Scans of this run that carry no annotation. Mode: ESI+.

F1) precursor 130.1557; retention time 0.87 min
mz 84.9629 intensity 1063
mz 111.9677 intensity 1063
mz 130.1586 intensity 10000

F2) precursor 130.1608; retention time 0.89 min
mz 72.9355 intensity 1053
mz 81.6031 intensity 405
mz 90.5737 intensity 1073
mz 98.5086 intensity 1215
mz 122.7568 intensity 1194
mz 130.1591 intensity 10000

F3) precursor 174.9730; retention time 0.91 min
mz 79.9078 intensity 3803
mz 101.0564 intensity 2945
mz 133.9262 intensity 8339
mz 148.9004 intensity 920
mz 151.9360 intensity 10000

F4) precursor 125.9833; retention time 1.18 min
mz 84.8806 intensity 1335
mz 84.9117 intensity 1417
mz 84.9595 intensity 10000
mz 97.9905 intensity 830
mz 98.0693 intensity 344
mz 111.9931 intensity 1276
mz 112.0352 intensity 1255
mz 125.9872 intensity 1458

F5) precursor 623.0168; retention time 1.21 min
mz 243.9346 intensity 4167
mz 246.9213 intensity 5833
mz 247.9282 intensity 8753
mz 307.9546 intensity 10000
mz 412.9781 intensity 4376
mz 588.8300 intensity 5000

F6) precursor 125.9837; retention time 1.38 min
mz 84.9601 intensity 10000
mz 95.0084 intensity 829
mz 97.9884 intensity 1037
mz 102.9721 intensity 1993

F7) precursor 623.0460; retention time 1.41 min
mz 252.9274 intensity 3684
mz 288.9344 intensity 10000
mz 559.0523 intensity 6664

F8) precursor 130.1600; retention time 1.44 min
mz 98.5147 intensity 2810
mz 130.1568 intensity 10000

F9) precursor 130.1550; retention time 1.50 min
mz 111.9655 intensity 10000
mz 116.0472 intensity 2916

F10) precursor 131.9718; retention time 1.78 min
mz 72.9371 intensity 1501
mz 90.9031 intensity 1611
mz 90.9448 intensity 2344
mz 109.0316 intensity 366
mz 113.9638 intensity 10000

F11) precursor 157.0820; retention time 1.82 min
mz 133.9754 intensity 2524
mz 134.0353 intensity 2047
mz 157.0801 intensity 10000

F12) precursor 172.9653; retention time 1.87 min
mz 72.0873 intensity 1858
mz 90.9030 intensity 1660
mz 131.9298 intensity 3716
mz 131.9830 intensity 2886
mz 149.9430 intensity 10000
mz 150.0108 intensity 1779
mz 158.9670 intensity 1897
mz 167.9490 intensity 4902
mz 172.9681 intensity 988

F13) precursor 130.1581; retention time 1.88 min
mz 89.4664 intensity 1104
mz 98.5085 intensity 287
mz 106.4953 intensity 1655
mz 127.5109 intensity 1126
mz 130.1574 intensity 10000

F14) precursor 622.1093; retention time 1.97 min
mz 246.9184 intensity 2572
mz 247.9346 intensity 3499
mz 267.9399 intensity 6499
mz 289.9862 intensity 4001
mz 309.9535 intensity 2214
mz 311.9446 intensity 3358
mz 369.9677 intensity 2357
mz 393.9688 intensity 10000
mz 414.9603 intensity 2286
mz 433.9675 intensity 4142
mz 477.9779 intensity 7072
mz 540.0018 intensity 4357
mz 554.8110 intensity 2214
mz 558.0238 intensity 7715
mz 579.6046 intensity 4214
mz 586.0549 intensity 857

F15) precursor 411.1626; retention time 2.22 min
mz 214.9191 intensity 3878
mz 336.5951 intensity 10000

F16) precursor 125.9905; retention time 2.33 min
mz 84.9603 intensity 10000
mz 85.0766 intensity 404
mz 110.0742 intensity 1564

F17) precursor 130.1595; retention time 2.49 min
mz 72.0857 intensity 1025
mz 98.5086 intensity 1412
mz 130.1596 intensity 10000

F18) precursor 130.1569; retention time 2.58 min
mz 86.9961 intensity 744
mz 111.9657 intensity 173
mz 130.1591 intensity 10000

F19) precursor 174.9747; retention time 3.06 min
mz 115.9575 intensity 2445
mz 127.9337 intensity 2489
mz 133.9249 intensity 5635
mz 151.9336 intensity 2227
mz 174.9708 intensity 10000

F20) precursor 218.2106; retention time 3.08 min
mz 165.0654 intensity 1440
mz 176.9334 intensity 1470
mz 218.2089 intensity 10000

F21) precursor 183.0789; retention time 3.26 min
mz 90.9449 intensity 2192
mz 97.9677 intensity 4812
mz 113.9612 intensity 10000
mz 120.9268 intensity 1123
mz 125.9602 intensity 2406
mz 128.9384 intensity 1818
mz 141.9550 intensity 4812
mz 159.9715 intensity 4919
mz 177.9768 intensity 1818

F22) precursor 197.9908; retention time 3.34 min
mz 133.9687 intensity 1567
mz 151.9778 intensity 1381
mz 167.1023 intensity 1530
mz 174.9734 intensity 10000
mz 186.9562 intensity 1940
mz 192.9813 intensity 1903

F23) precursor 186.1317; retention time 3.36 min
mz 75.0319 intensity 2817
mz 89.0402 intensity 1877
mz 99.0631 intensity 7510
mz 127.0313 intensity 1959
mz 144.9942 intensity 2612
mz 157.9589 intensity 1388
mz 163.1146 intensity 10000
mz 163.1452 intensity 2571
mz 163.9766 intensity 1470
mz 181.1281 intensity 2367
mz 181.9504 intensity 2654
mz 186.1287 intensity 898

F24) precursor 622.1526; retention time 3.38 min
mz 165.9401 intensity 2298
mz 225.9242 intensity 3105
mz 227.9217 intensity 3415
mz 229.9249 intensity 2734
mz 243.9444 intensity 3167
mz 246.9312 intensity 3167
mz 249.7444 intensity 1925
mz 252.9150 intensity 1801
mz 285.9418 intensity 2672
mz 311.0083 intensity 1988
mz 329.9573 intensity 2298
mz 333.9814 intensity 3602
mz 351.9610 intensity 2422
mz 353.0060 intensity 1553
mz 393.9709 intensity 10000
mz 477.9980 intensity 1304
mz 493.4285 intensity 2734
mz 540.0118 intensity 2174

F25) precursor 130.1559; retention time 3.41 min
mz 74.0210 intensity 1137
mz 90.0617 intensity 1523
mz 97.0129 intensity 815
mz 110.0180 intensity 1438
mz 111.0316 intensity 1674
mz 116.0110 intensity 1395
mz 130.1589 intensity 10000

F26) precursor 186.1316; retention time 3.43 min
mz 79.0253 intensity 707
mz 89.0421 intensity 1081
mz 99.0619 intensity 416
mz 123.1162 intensity 915
mz 124.0842 intensity 1164
mz 140.1143 intensity 1060
mz 146.0998 intensity 1809
mz 163.1137 intensity 10000
mz 163.9409 intensity 1122
mz 163.9689 intensity 831
mz 175.9168 intensity 1143
mz 181.1211 intensity 1996
mz 186.1328 intensity 1747

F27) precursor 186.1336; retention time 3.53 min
mz 127.0934 intensity 3301
mz 145.1020 intensity 645
mz 162.9853 intensity 346
mz 163.1153 intensity 10000
mz 181.1241 intensity 1321

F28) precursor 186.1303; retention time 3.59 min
mz 75.0284 intensity 994
mz 127.0920 intensity 1793
mz 145.0444 intensity 1267
mz 145.1042 intensity 1287
mz 163.1122 intensity 10000
mz 181.0209 intensity 1189
mz 181.1298 intensity 3372
mz 186.1269 intensity 4521

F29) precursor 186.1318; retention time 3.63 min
mz 75.0249 intensity 1102
mz 77.0042 intensity 944
mz 79.0199 intensity 804
mz 99.0617 intensity 804
mz 124.0840 intensity 1049
mz 127.0938 intensity 1294
mz 127.9851 intensity 769
mz 145.1016 intensity 1975
mz 158.1185 intensity 629
mz 163.1141 intensity 10000
mz 186.1292 intensity 1102

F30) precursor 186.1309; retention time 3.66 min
mz 76.9310 intensity 952
mz 79.0235 intensity 873
mz 93.0423 intensity 905
mz 93.9399 intensity 540
mz 97.0481 intensity 1031
mz 127.0940 intensity 952
mz 135.0822 intensity 952
mz 145.9605 intensity 1016
mz 149.1310 intensity 984
mz 152.9644 intensity 524
mz 163.0238 intensity 540
mz 163.1138 intensity 10000
mz 180.0221 intensity 365
mz 181.1313 intensity 682
mz 186.1303 intensity 4189

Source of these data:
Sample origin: Rosmarinus officinalis
Mass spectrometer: Maxis II qTOF
Method: Maxis II qTOF
Setting: plant zone 3
Material: leaf
Project: Rosmarinus officinalis - Rosemary plant - 3D molecular cartography
Accession: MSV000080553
